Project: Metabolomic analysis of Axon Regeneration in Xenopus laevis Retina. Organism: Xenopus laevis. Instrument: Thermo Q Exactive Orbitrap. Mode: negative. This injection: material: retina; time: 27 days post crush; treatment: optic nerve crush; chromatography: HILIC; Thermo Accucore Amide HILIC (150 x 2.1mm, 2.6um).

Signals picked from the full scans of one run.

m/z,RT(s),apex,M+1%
264.9345,474,4.1e3,-
242.9435,474,4.1e3,-
129.9747,474,3.4e3,-
221.0526,474,3.4e3,-
230.8998,474,3.3e3,-
235.0835,474,3.2e3,-
119.9459,474,3.2e3,-
136.8609,474,3.2e3,-
232.9348,474,3.1e3,-
257.9192,474,3.1e3,-
170.8325,474,3.0e3,-
256.0495,474,2.9e3,-
162.9117,474,2.9e3,-
306.9194,474,2.8e3,-
326.9037,474,2.7e3,-
194.9882,474,2.7e3,-
374.9068,474,2.5e3,-
316.8747,474,2.5e3,-
330.9639,474,2.4e3,-
262.9763,474,2.2e3,-
159.8443,474,2.1e3,-
203.9468,474,2.0e3,-
136.9088,474,1.9e3,-
171.8703,474,1.8e3,-
168.8354,474,1.8e3,-
184.8859,474,1.7e3,-
210.9313,474,1.6e3,-
220.8706,474,1.5e3,-
232.9146,474,1.5e3,-
231.9315,474,1.5e3,-
196.9465,475,3.4e3,-
179.9021,475,2.9e3,-
169.8732,475,2.5e3,-
118.9298,475,1.6e3,-
162.8383,478,3.3e4,-
80.9736,478,2.3e4,-
248.9605,482,2.3e4,-
134.8638,482,2.2e4,-
208.0643,482,2.2e4,-
170.8701,482,1.9e4,-
316.9481,482,1.2e4,-
170.9435,482,1.1e4,-
172.8672,482,1.1e4,-
128.9585,482,9.4e3,-
174.9554,482,9.1e3,-
238.9316,482,9.0e3,-
102.9555,482,8.0e3,-
210.0614,482,7.6e3,-
164.9467,482,7.2e3,-
127.0002,482,7.1e3,-
208.9342,482,6.5e3,-
189.9310,482,5.8e3,-
384.9357,482,5.4e3,-
105.0181,482,5.4e3,-
296.8907,482,2.0e3,-
80.9736,483,2.0e4,-
87.7151,486,1.8e3,-
180.9724,488,3.4e4,-
172.0873,488,3.2e4,-
82.9706,488,3.0e4,-
102.9556,488,2.8e4,-
208.0643,488,2.3e4,-
105.0181,488,2.1e4,-
132.8668,488,1.8e4,-
92.0058,488,1.8e4,-
96.9589,488,1.0e4,-
170.9435,488,8.6e3,-
128.9585,488,6.5e3,-
238.9316,488,6.2e3,-
127.0002,488,3.1e3,-
164.8353,493,2.8e4,-
80.9736,493,2.3e4,-
180.9724,493,2.2e4,-
132.8668,493,1.5e4,-
248.9604,493,1.4e4,-
190.9279,493,1.3e4,-
134.8639,493,9.2e3,-
105.0181,493,6.4e3,-
82.9528,493,5.4e3,-
164.9467,496,2.4e3,-
158.8458,499,2.7e3,-
80.9736,502,1.9e4,-
126.8800,503,2.5e3,-
326.9037,503,1.8e3,-
789.4132,503,1.6e3,-
172.0873,505,2.8e4,-
164.8353,505,2.6e4,-
180.9724,505,2.6e4,-
102.9556,505,2.5e4,-
105.0182,505,2.0e4,-
82.9706,505,1.9e4,-
208.0643,505,1.6e4,-
132.8668,505,1.5e4,-
190.9279,505,1.3e4,-
170.8701,505,1.1e4,-
134.8639,505,8.8e3,-
172.8671,505,7.2e3,-
92.9268,505,6.8e3,-
170.9435,505,6.7e3,-
174.9554,505,6.0e3,-
93.0067,505,5.9e3,-
180.8990,505,5.8e3,-
128.9585,505,5.6e3,-
218.0932,505,5.4e3,-
210.0613,505,5.4e3,-
238.9315,505,4.1e3,-
94.9238,505,3.9e3,-
182.8961,505,2.2e3,-
179.9021,505,2.1e3,-
136.8609,505,2.1e3,-
242.9435,505,2.0e3,-
194.9882,505,1.8e3,-
119.0339,505,1.6e3,-
316.9481,506,5.1e3,-
127.0002,506,2.9e3,-
87.7158,510,1.5e3,-
208.9342,513,4.5e3,-
210.9313,513,2.0e3,-
180.9724,515,2.2e4,-
92.0058,515,1.6e4,-
208.0643,515,1.6e4,16
132.8668,515,1.4e4,-
92.9268,515,9.8e3,-
134.8638,515,8.3e3,-
104.9527,515,7.9e3,-
170.9435,515,6.8e3,-
174.9554,515,4.8e3,-
235.0836,515,3.1e3,-
230.8998,515,1.9e3,-
228.9027,515,1.6e3,-
164.8353,516,2.7e4,-
218.0932,518,4.1e3,-
158.9902,518,3.1e3,-
137.0082,518,2.9e3,-
82.9706,519,1.2e4,-
172.9405,519,2.1e3,-
789.4447,519,1.7e3,-
180.9724,523,2.4e4,-
208.0643,523,1.5e4,-
82.9706,523,1.3e4,-
132.8668,523,1.2e4,-
92.0058,523,8.5e3,-
173.0906,523,4.3e3,-
332.9222,523,1.8e3,-
190.9279,525,1.2e4,-
158.8458,525,7.0e3,-
174.9553,525,5.9e3,-
127.0002,525,5.6e3,-
146.9377,525,2.8e3,-
129.9747,525,2.7e3,-
87.7187,525,1.9e3,-
221.0527,525,1.6e3,-
119.9459,525,1.6e3,-
248.9605,526,1.3e4,-
158.9777,526,7.9e3,-
87.7182,526,1.6e3,-
180.9724,527,2.0e4,-
80.9736,529,3.3e4,-
87.7196,533,1.6e3,-
172.0873,534,3.1e4,-
180.9724,534,2.9e4,-
170.8701,534,2.1e4,-
208.0643,534,1.6e4,-
172.8672,534,1.3e4,-
134.8638,534,1.3e4,-
158.8459,534,1.3e4,-
174.9554,534,7.6e3,-
102.9555,534,7.2e3,-
170.9435,534,7.1e3,-
136.8621,534,7.0e3,-
204.9437,534,6.2e3,-
166.8324,534,6.0e3,-
238.9315,534,5.1e3,-
163.8387,534,4.0e3,-
218.0932,534,3.8e3,-
421.2270,534,3.6e3,-
146.9377,534,3.5e3,-
235.0836,534,3.1e3,-
136.8609,534,2.2e3,-
272.9318,534,1.9e3,-
80.9736,535,3.7e4,-
105.0181,535,2.5e4,-
82.9706,535,1.5e4,-
316.9480,535,8.1e3,-
82.9529,535,7.8e3,-
128.9585,535,7.3e3,-
226.9658,535,6.4e3,-
119.0339,535,6.0e3,-
210.0614,535,5.0e3,-
172.9935,535,5.0e3,-
189.9310,535,4.9e3,-
92.9268,535,3.8e3,-
148.9488,535,3.5e3,-
248.8871,535,3.5e3,-
194.9882,535,3.3e3,-
137.0081,535,3.2e3,-
384.9357,535,2.8e3,-
242.9435,535,2.6e3,-
107.9927,535,2.4e3,-
264.9346,535,2.3e3,-
140.9851,535,2.2e3,-
210.9313,535,2.2e3,-
240.9815,535,2.1e3,-
294.9536,535,2.1e3,-
262.9763,535,2.1e3,-
228.9027,535,1.9e3,-
159.8444,535,1.8e3,-
164.9265,535,1.7e3,-
240.9287,535,1.5e3,-
208.9342,537,7.6e3,-
330.9639,537,2.6e3,-
130.9563,537,1.7e3,-
180.9724,539,2.7e4,-
158.9777,539,1.6e4,16
248.9605,539,1.6e4,-
160.8428,539,1.0e4,-
127.0002,539,6.6e3,-
258.9160,539,6.1e3,-
119.9459,539,3.1e3,-
171.8703,539,1.8e3,-
80.9736,540,3.4e4,-
82.9529,540,6.5e3,-
87.7138,540,1.7e3,-
80.9736,547,9.9e3,-
82.9706,547,4.5e3,-
172.0873,550,2.7e4,11
208.0643,550,1.3e4,14
134.8639,550,8.3e3,-
170.9435,550,7.2e3,-
226.9657,550,7.2e3,-
102.9556,550,6.1e3,-
128.9585,550,5.8e3,-
172.9935,550,5.2e3,-
159.9785,550,3.4e3,-
384.9357,550,3.2e3,-
140.9851,550,2.3e3,-
180.9724,551,2.6e4,-
248.9605,551,1.4e4,-
127.0002,551,7.0e3,-
316.9480,551,6.7e3,-
119.0339,551,4.8e3,-
180.9724,558,3.5e4,-
80.9736,558,2.9e4,-
158.9777,558,2.5e4,-
174.9554,558,1.2e4,-
134.8638,558,1.1e4,-
92.0058,558,1.1e4,-
128.9585,558,1.0e4,-
127.0002,558,9.1e3,-
172.9934,558,6.9e3,-
226.9658,558,6.8e3,-
210.0614,558,6.6e3,-
238.9315,558,4.4e3,-
119.9459,558,4.2e3,-
235.0835,558,3.6e3,-
330.9639,558,3.1e3,-
172.8295,558,2.1e3,-
182.8960,558,2.0e3,-
134.8643,560,1.2e4,-
113.9878,560,4.2e3,-
240.9815,560,3.1e3,-
789.3980,561,1.7e3,-
82.9706,562,1.1e4,-
218.0932,562,3.4e3,-
172.0873,563,3.4e4,-
132.8668,563,2.1e4,-
190.9279,563,2.0e4,-
208.0643,563,1.7e4,-
248.9605,563,1.7e4,-
208.9342,563,1.2e4,-
170.9435,563,9.7e3,-
136.8620,563,5.9e3,-
316.9480,563,5.5e3,-
87.7162,563,1.6e3,-
87.7142,565,1.5e3,-
789.4159,567,1.7e3,-
264.9346,569,1.6e3,-
789.4407,570,2.1e3,-
92.0058,571,8.2e3,-
82.9528,571,6.7e3,-
134.8636,571,3.9e3,-
180.9724,572,3.2e4,-
172.0873,572,3.2e4,-
105.0181,572,3.1e4,-
132.8668,572,2.2e4,-
170.8701,572,1.9e4,-
208.0643,572,1.8e4,-
248.9605,572,1.5e4,-
158.9777,572,1.5e4,-
134.8639,572,1.3e4,-
119.0339,572,1.1e4,-
127.0002,572,1.0e4,-
180.8990,572,9.2e3,-
128.9585,572,8.8e3,-
174.9554,572,7.7e3,-
134.8650,572,7.2e3,-
316.9480,572,5.9e3,-
172.9935,572,5.8e3,-
104.9527,572,5.5e3,-
210.0613,572,5.4e3,-
421.2270,572,5.3e3,-
330.9638,572,4.4e3,-
113.9878,572,4.2e3,-
235.0835,572,4.2e3,-
262.9763,572,3.3e3,-
148.9488,572,3.2e3,-
172.9406,572,3.1e3,-
84.9499,572,2.5e3,-
196.9465,572,2.4e3,-
248.8871,572,2.4e3,-
212.9789,572,2.0e3,-
265.1481,572,1.5e3,-
789.4675,577,2.0e3,-
172.9934,579,5.5e3,-
136.8621,579,4.7e3,-
87.7196,579,1.6e3,-
169.8732,579,1.5e3,-
164.8353,580,3.4e4,-
180.9724,580,2.2e4,-
190.9279,580,1.4e4,-
170.8701,580,1.4e4,-
132.8668,580,1.3e4,-
174.9554,580,1.1e4,-
248.9605,580,1.1e4,-
158.9777,580,1.1e4,10
208.0643,580,1.0e4,-
134.8639,580,9.5e3,-
172.8672,580,8.9e3,-
127.0002,580,7.9e3,-
105.0181,580,7.3e3,-
134.8650,580,6.2e3,-
208.9342,580,5.9e3,-
204.9437,580,5.9e3,-
128.9585,580,5.7e3,-
158.8459,580,5.7e3,-
119.0339,580,5.4e3,-
316.9481,580,4.4e3,-
226.9658,580,3.9e3,-
421.2270,580,3.6e3,-
189.9310,580,3.4e3,-
146.9377,580,3.2e3,-
262.9763,580,3.0e3,-
188.9712,580,2.9e3,-
238.9316,580,2.8e3,-
129.9747,580,2.7e3,-
140.9851,580,2.5e3,-
384.9357,580,2.5e3,-
203.9468,580,1.6e3,-
210.9313,581,2.3e3,-
80.9736,582,2.1e4,-
87.7163,583,1.8e3,-
93.0067,586,3.0e3,-
82.9706,589,1.3e4,-
102.9556,589,1.2e4,-
92.0058,589,9.8e3,-
82.9529,589,8.1e3,-
104.9527,589,3.9e3,-
94.9893,589,2.4e3,-
96.9589,589,1.9e3,-
128.9585,591,5.6e3,-
92.9268,591,2.6e3,-
180.9724,594,3.0e4,-
132.8668,594,1.5e4,-
134.8639,594,1.0e4,-
208.9342,594,5.6e3,-
384.9357,594,3.5e3,-
159.9785,594,1.8e3,-
160.9146,594,1.7e3,-
244.9854,594,1.7e3,-
240.9815,594,1.5e3,-
87.7159,601,1.7e3,-
180.9724,602,2.4e4,-
248.9605,602,1.3e4,-
180.8990,602,9.0e3,-
258.9160,602,6.7e3,-
184.8857,602,5.4e3,-
130.9563,602,2.8e3,-
128.8770,602,2.6e3,-
136.9088,602,1.9e3,-
265.1482,602,1.9e3,-
160.9753,602,1.8e3,-
188.9326,602,1.6e3,-
174.9554,605,4.0e4,-
172.0873,605,3.7e4,-
190.9279,605,2.3e4,-
170.8701,605,2.1e4,-
208.0643,605,1.8e4,11
132.8668,605,1.8e4,-
188.9712,605,1.6e4,-
134.8640,605,1.5e4,-
102.9556,605,1.5e4,-
172.8672,605,1.4e4,-
92.0058,605,1.2e4,-
119.0339,605,1.2e4,-
204.9436,605,1.1e4,-
127.0002,605,1.1e4,-
242.9434,605,1.0e4,-
158.9777,605,9.8e3,-
134.8650,605,8.6e3,-
82.9528,605,7.4e3,-
